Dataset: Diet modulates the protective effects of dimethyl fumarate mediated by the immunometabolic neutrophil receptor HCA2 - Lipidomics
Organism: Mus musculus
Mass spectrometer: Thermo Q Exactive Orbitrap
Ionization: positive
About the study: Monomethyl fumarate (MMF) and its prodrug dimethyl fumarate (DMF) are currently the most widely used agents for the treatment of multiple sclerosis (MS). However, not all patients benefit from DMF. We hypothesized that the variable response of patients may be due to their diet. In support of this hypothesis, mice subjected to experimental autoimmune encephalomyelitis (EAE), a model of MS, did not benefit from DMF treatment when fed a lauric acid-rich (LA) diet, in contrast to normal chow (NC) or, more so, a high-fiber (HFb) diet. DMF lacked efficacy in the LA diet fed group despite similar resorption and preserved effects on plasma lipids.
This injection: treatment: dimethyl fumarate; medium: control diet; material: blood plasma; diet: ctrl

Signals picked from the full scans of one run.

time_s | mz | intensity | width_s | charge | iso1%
71 | 721.414 | 3.8e6 | 20 | - | -
72 | 795.968 | 1.0e7 | 5 | 2 | 92
72 | 751.942 | 1.0e7 | 11 | 2 | 108
72 | 481.258 | 9.3e6 | 11 | - | -
72 | 558.659 | 7.9e6 | 11 | 3 | 81
72 | 606.867 | 7.4e6 | 17 | - | -
72 | 1150.673 | 6.9e6 | 13 | - | -
72 | 892.535 | 6.6e6 | 20 | - | -
72 | 858.972 | 6.5e6 | 17 | - | -
72 | 1194.698 | 5.2e6 | 14 | - | -
72 | 617.360 | 5.0e6 | 17 | - | -
72 | 660.069 | 4.9e6 | 9 | - | -
72 | 868.506 | 4.6e6 | 14 | - | -
72 | 1106.647 | 4.4e6 | 19 | - | -
72 | 514.633 | 4.3e6 | 9 | - | -
72 | 584.854 | 4.1e6 | 17 | - | -
72 | 817.981 | 3.9e6 | 17 | - | -
72 | 855.507 | 3.2e6 | 6 | - | -
75 | 828.972 | 1.1e7 | 11 | 2 | 87
75 | 726.894 | 1.1e7 | 13 | 2 | 52
75 | 814.946 | 9.7e6 | 10 | 1 | 40
75 | 836.958 | 9.3e6 | 10 | - | -
75 | 543.984 | 9.1e6 | 9 | 3 | 54
75 | 682.869 | 9.1e6 | 8 | 2 | 62
75 | 850.985 | 8.4e6 | 9 | 2 | 57
75 | 674.881 | 7.7e6 | 14 | 2 | 92
75 | 437.232 | 6.6e6 | 9 | - | -
75 | 608.843 | 6.2e6 | 10 | - | -
75 | 573.334 | 5.8e6 | 9 | 3 | 169
75 | 529.643 | 5.3e6 | 9 | - | -
75 | 569.310 | 4.8e6 | 14 | - | -
75 | 873.499 | 4.4e6 | 17 | - | -
75 | 586.829 | 3.1e6 | 13 | - | -
76 | 941.515 | 1.1e7 | 10 | 2 | 93
76 | 993.527 | 9.2e6 | 8 | 2 | 105
76 | 971.515 | 8.8e6 | 11 | 2 | 182
76 | 671.822 | 5.9e6 | 8 | - | -
76 | 525.284 | 5.8e6 | 14 | - | -
76 | 986.040 | 5.7e6 | 14 | - | -
76 | 588.010 | 4.6e6 | 8 | - | -
76 | 613.335 | 3.8e6 | 14 | - | -
76 | 881.487 | 3.4e6 | 13 | - | -
76 | 562.840 | 2.5e6 | 17 | - | -
77 | 1199.651 | 1.1e7 | 10 | 1 | 69
77 | 1243.676 | 1.1e7 | 8 | 1 | 62
77 | 963.527 | 1.1e7 | 10 | 2 | 72
77 | 1111.596 | 1.1e7 | 8 | 1 | 50
77 | 619.307 | 1.0e7 | 13 | - | -
77 | 1171.599 | 1.0e7 | 8 | - | -
77 | 1331.730 | 1.0e7 | 13 | 1 | 82
77 | 1479.781 | 9.6e6 | 8 | 1 | 108
77 | 589.307 | 9.5e6 | 10 | - | -
77 | 1419.780 | 9.4e6 | 11 | 1 | 94
77 | 957.489 | 9.2e6 | 8 | 2 | 67
77 | 1215.627 | 8.9e6 | 13 | - | -
77 | 1155.625 | 8.6e6 | 13 | 1 | 66
77 | 1127.573 | 7.4e6 | 13 | - | -
77 | 1567.831 | 7.0e6 | 8 | 1 | 83
77 | 1507.832 | 6.7e6 | 14 | 1 | 98
77 | 705.383 | 6.6e6 | 10 | - | -
77 | 1551.856 | 6.1e6 | 13 | 1 | 70
77 | 732.407 | 5.2e6 | 14 | - | -
77 | 660.856 | 5.0e6 | 13 | 2 | 89
77 | 585.283 | 5.0e6 | 10 | - | -
77 | 1595.882 | 4.7e6 | 11 | 1 | 70
77 | 859.474 | 4.6e6 | 13 | - | -
77 | 393.206 | 4.0e6 | 14 | - | -
77 | 1083.547 | 4.0e6 | 11 | - | -
77 | 531.295 | 3.2e6 | 8 | - | -
77 | 305.155 | 2.5e6 | 9 | - | -
80 | 638.843 | 6.2e6 | 14 | 2 | 65
80 | 815.448 | 6.0e6 | 13 | 2 | 66
80 | 1067.573 | 4.7e6 | 13 | - | -
80 | 750.410 | 3.2e6 | 10 | - | -
80 | 708.421 | 2.8e6 | 20 | - | -
83 | 651.396 | 3.5e6 | 11 | - | -
83 | 528.327 | 3.4e6 | 8 | - | -
83 | 871.524 | 2.8e6 | 8 | - | -
83 | 276.143 | 2.8e6 | 8 | - | -
85 | 717.937 | 3.2e6 | 8 | - | -
85 | 498.642 | 2.0e6 | 8 | - | -
85 | 515.157 | 2.0e6 | 11 | - | -
85 | 601.703 | 1.9e6 | 8 | - | -
85 | 739.949 | 1.9e6 | 8 | - | -
85 | 421.158 | 1.8e6 | 8 | - | -
88 | 572.018 | 4.8e6 | 11 | - | -
88 | 315.078 | 3.0e6 | 17 | - | -
88 | 293.096 | 2.5e6 | 14 | - | -
88 | 403.146 | 9.4e5 | 8 | - | -
88 | 607.158 | 7.7e5 | 10 | - | -
91 | 471.185 | 3.4e6 | 10 | 1 | 25
91 | 779.333 | 1.8e6 | 9 | - | -
91 | 561.274 | 1.4e6 | 12 | - | -
91 | 369.261 | 1.0e6 | 11 | - | -
91 | 387.271 | 8.5e5 | 9 | - | -
91 | 842.533 | 8.1e5 | 11 | - | -
91 | 623.132 | 7.6e5 | 14 | - | -
91 | 863.538 | 7.3e5 | 14 | - | -
91 | 602.203 | 5.6e5 | 7 | - | -
94 | 427.264 | 9.3e6 | 14 | 1 | 23
94 | 504.168 | 7.2e6 | 9 | 1 | 28
94 | 443.237 | 3.2e6 | 14 | 1 | 20
94 | 495.149 | 1.9e6 | 11 | - | -
94 | 467.270 | 1.2e6 | 11 | - | -
94 | 250.176 | 1.1e6 | 7 | - | -
94 | 497.146 | 1.1e6 | 11 | - | -
94 | 456.329 | 7.7e5 | 11 | - | -
94 | 531.126 | 5.6e5 | 11 | - | -
94 | 526.170 | 3.9e5 | 8 | - | -
94 | 277.214 | 3.5e5 | 17 | - | -
94 | 667.095 | 3.4e5 | 20 | - | -
94 | 528.168 | 3.1e5 | 8 | - | -
94 | 464.280 | 2.8e5 | 8 | - | -
95 | 490.194 | 4.4e6 | 11 | 1 | 20
95 | 512.331 | 3.4e6 | 11 | 1 | 29
95 | 321.240 | 1.2e6 | 8 | - | -
95 | 389.154 | 1.2e6 | 11 | 1 | 20
95 | 289.105 | 1.2e6 | 11 | 1 | 22
95 | 353.227 | 1.2e6 | 17 | 1 | 28
95 | 501.286 | 1.1e6 | 11 | 1 | 34
95 | 302.148 | 9.7e5 | 8 | - | -
95 | 511.123 | 8.9e5 | 8 | - | -
95 | 886.559 | 8.2e5 | 11 | 1 | 64
95 | 335.147 | 7.8e5 | 11 | - | -
95 | 871.335 | 7.3e5 | 11 | - | -
95 | 534.314 | 7.0e5 | 10 | - | -
95 | 694.206 | 7.0e5 | 8 | - | -
95 | 279.092 | 7.0e5 | 8 | - | -
95 | 405.128 | 6.6e5 | 11 | - | -
95 | 513.120 | 6.3e5 | 8 | - | -
95 | 295.225 | 6.1e5 | 17 | - | -
95 | 369.201 | 5.1e5 | 15 | - | -
95 | 494.188 | 4.9e5 | 8 | - | -
95 | 350.148 | 3.9e5 | 8 | - | -
95 | 754.477 | 3.6e5 | 26 | 1 | 48
95 | 287.053 | 3.5e5 | 11 | - | -
95 | 552.326 | 3.4e5 | 8 | - | -
95 | 689.080 | 3.4e5 | 17 | - | -
95 | 469.275 | 2.8e5 | 8 | - | -
95 | 641.077 | 2.7e5 | 10 | - | -
95 | 612.061 | 2.4e5 | 10 | - | -
95 | 793.490 | 2.2e5 | 12 | - | -
97 | 873.333 | 5.3e5 | 13 | - | -
97 | 533.123 | 4.7e5 | 11 | - | -
97 | 821.525 | 4.3e5 | 15 | - | -
97 | 310.233 | 3.4e5 | 8 | - | -
97 | 518.321 | 3.1e5 | 12 | - | -
97 | 705.296 | 2.9e5 | 10 | - | -
97 | 538.347 | 2.9e5 | 15 | - | -
97 | 909.308 | 2.8e5 | 14 | - | -
97 | 673.112 | 2.8e5 | 15 | - | -
97 | 876.546 | 2.3e5 | 15 | - | -
97 | 705.046 | 2.1e5 | 17 | - | -
99 | 582.196 | 4.0e6 | 12 | 1 | 25
99 | 586.190 | 1.4e6 | 12 | 1 | 40
99 | 605.122 | 1.2e6 | 12 | 1 | 19
99 | 587.151 | 8.2e5 | 12 | 1 | 24
99 | 301.096 | 4.5e5 | 8 | - | -
99 | 410.287 | 4.4e5 | 10 | - | -
99 | 618.172 | 4.1e5 | 10 | - | -
99 | 591.146 | 2.9e5 | 8 | - | -
99 | 264.194 | 2.8e5 | 10 | - | -
99 | 763.973 | 2.6e5 | 15 | - | -
99 | 471.264 | 2.4e5 | 10 | - | -
99 | 720.008 | 2.3e5 | 35 | 1 | 48
102 | 761.323 | 1.0e6 | 10 | 1 | 51
102 | 603.125 | 9.4e5 | 12 | 1 | 20
102 | 316.163 | 7.8e5 | 10 | 1 | 15
102 | 753.471 | 7.4e5 | 23 | - | -
102 | 734.385 | 6.8e5 | 12 | 1 | 43
102 | 620.170 | 5.9e5 | 10 | - | -
102 | 368.277 | 3.9e5 | 8 | - | -
102 | 611.313 | 3.7e5 | 12 | - | -
102 | 286.142 | 3.4e5 | 8 | - | -
102 | 777.297 | 3.4e5 | 9 | - | -
102 | 435.211 | 3.3e5 | 10 | - | -
102 | 560.330 | 3.2e5 | 28 | - | -
102 | 303.120 | 2.8e5 | 10 | - | -
102 | 905.230 | 2.8e5 | 14 | - | -
102 | 704.041 | 2.7e5 | 34 | - | -
102 | 566.320 | 2.7e5 | 8 | - | -
102 | 856.043 | 2.6e5 | 14 | - | -
102 | 755.314 | 2.6e5 | 12 | - | -
102 | 453.164 | 2.6e5 | 10 | - | -
102 | 641.099 | 2.2e5 | 10 | - | -
102 | 622.167 | 2.2e5 | 12 | - | -
102 | 419.238 | 2.2e5 | 10 | - | -
102 | 542.319 | 2.2e5 | 17 | - | -
102 | 726.023 | 2.2e5 | 37 | - | -
104 | 409.253 | 2.7e6 | 11 | 1 | 19
104 | 425.227 | 2.3e6 | 11 | 1 | 22
104 | 536.331 | 4.8e5 | 21 | 1 | 38
104 | 756.367 | 4.5e5 | 12 | - | -
104 | 797.299 | 3.7e5 | 12 | - | -
104 | 739.341 | 3.4e5 | 10 | 1 | 46
104 | 337.102 | 3.2e5 | 7 | - | -
104 | 584.331 | 3.2e5 | 13 | - | -
104 | 877.554 | 2.9e5 | 18 | 2 | 82
104 | 769.444 | 2.9e5 | 16 | - | -
104 | 344.277 | 2.7e5 | 7 | - | -
